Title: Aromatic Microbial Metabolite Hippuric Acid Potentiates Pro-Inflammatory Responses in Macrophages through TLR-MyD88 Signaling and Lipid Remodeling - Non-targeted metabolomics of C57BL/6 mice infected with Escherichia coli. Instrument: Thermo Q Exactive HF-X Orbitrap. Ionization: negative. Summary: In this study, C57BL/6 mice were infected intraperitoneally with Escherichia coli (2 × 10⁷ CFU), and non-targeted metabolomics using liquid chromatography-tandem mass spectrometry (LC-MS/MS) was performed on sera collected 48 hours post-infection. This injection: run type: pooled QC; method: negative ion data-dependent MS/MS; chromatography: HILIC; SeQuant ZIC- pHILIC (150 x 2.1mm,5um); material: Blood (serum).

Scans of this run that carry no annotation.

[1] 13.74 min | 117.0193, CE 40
mz,intensity
99.9258,100

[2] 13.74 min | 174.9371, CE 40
mz,intensity
78.9590,42
156.9461,100

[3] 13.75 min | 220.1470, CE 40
mz,intensity
54.9587,1
55.0471,1
72.9953,1
148.0530,7
205.1234,26
220.1477,100

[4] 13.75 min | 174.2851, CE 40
mz,intensity
78.9590,38
156.9461,100

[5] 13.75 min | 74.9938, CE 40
mz,intensity
54.3698,5
59.9672,57
70.1983,6
74.9901,31
74.9945,100

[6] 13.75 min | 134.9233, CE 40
mz,intensity
92.9062,100

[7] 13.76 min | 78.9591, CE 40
mz,intensity
78.9189,1
78.9590,100

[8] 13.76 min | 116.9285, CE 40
mz,intensity
74.4534,4
75.6471,4
100.9259,100
102.5086,5

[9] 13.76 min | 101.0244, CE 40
mz,intensity
73.0298,100
76.8084,60
82.7969,55

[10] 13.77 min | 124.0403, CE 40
mz,intensity
57.9497,26
78.9588,42
94.1768,29
107.2676,28
124.0403,100

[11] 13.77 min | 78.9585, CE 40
mz,intensity
78.9188,1
78.9590,100

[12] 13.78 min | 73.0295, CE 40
mz,intensity
56.6611,3
61.4821,3
64.3454,3
73.0295,100

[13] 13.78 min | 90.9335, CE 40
mz,intensity
59.9671,6
74.9908,100
90.9336,33

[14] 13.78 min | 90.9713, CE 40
mz,intensity
59.9671,7
74.9907,100

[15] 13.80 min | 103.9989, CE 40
mz,intensity
51.9285,97
64.2471,91
74.3053,100
75.0543,88

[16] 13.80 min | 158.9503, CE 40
mz,intensity
73.0296,5
78.9590,91
80.9633,78
89.0968,6
158.9505,100

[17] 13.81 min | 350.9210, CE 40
mz,intensity
78.9590,27
156.9461,85
174.9568,100

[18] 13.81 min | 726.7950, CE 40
mz,intensity
78.9589,9
156.9461,11
276.8899,6
278.8696,19
304.2410,6
338.8589,6
356.8567,48
374.8680,100
550.8320,17

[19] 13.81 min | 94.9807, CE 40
mz,intensity
51.2861,4
52.1028,5
74.2577,4
77.9696,100
78.9594,5

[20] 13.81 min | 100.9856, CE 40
mz,intensity
64.0175,48
73.0294,100
74.9111,52

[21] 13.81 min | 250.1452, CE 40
mz,intensity
78.9591,31
81.9087,4
178.0516,7
216.8503,18
217.8495,5
218.1193,6
231.8743,26
232.8739,7
244.8570,7
250.1451,100

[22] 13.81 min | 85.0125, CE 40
mz,intensity
53.9215,82
54.9759,84
60.9510,78
61.0898,99
64.9473,86
69.0516,100
71.9816,81
73.9420,99
74.0594,83
75.0570,99
81.8895,81
83.0085,86

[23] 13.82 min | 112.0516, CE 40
mz,intensity
56.4923,28
58.8647,25
106.2830,27
112.0516,100

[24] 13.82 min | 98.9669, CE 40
mz,intensity
65.0530,99
89.6684,100

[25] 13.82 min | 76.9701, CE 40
mz,intensity
59.9672,3
59.9851,2
76.9701,100

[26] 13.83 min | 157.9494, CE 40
mz,intensity
78.9591,100
79.9632,9
157.9497,83

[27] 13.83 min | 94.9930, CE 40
mz,intensity
76.9700,100
78.9590,15
94.9911,7

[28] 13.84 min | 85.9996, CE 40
mz,intensity
53.9611,9
54.7351,9
70.7026,8
78.8738,9
85.9997,100

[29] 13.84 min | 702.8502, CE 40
mz,intensity
58.9132,10
63.0528,11
78.9590,11
82.1042,9
123.0240,10
128.1251,11
156.9462,60
174.9570,100
218.2208,10
271.1488,11
308.0396,10
350.9210,44
583.6595,11

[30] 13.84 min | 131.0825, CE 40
mz,intensity
92.1752,35
116.0067,34
131.0821,100
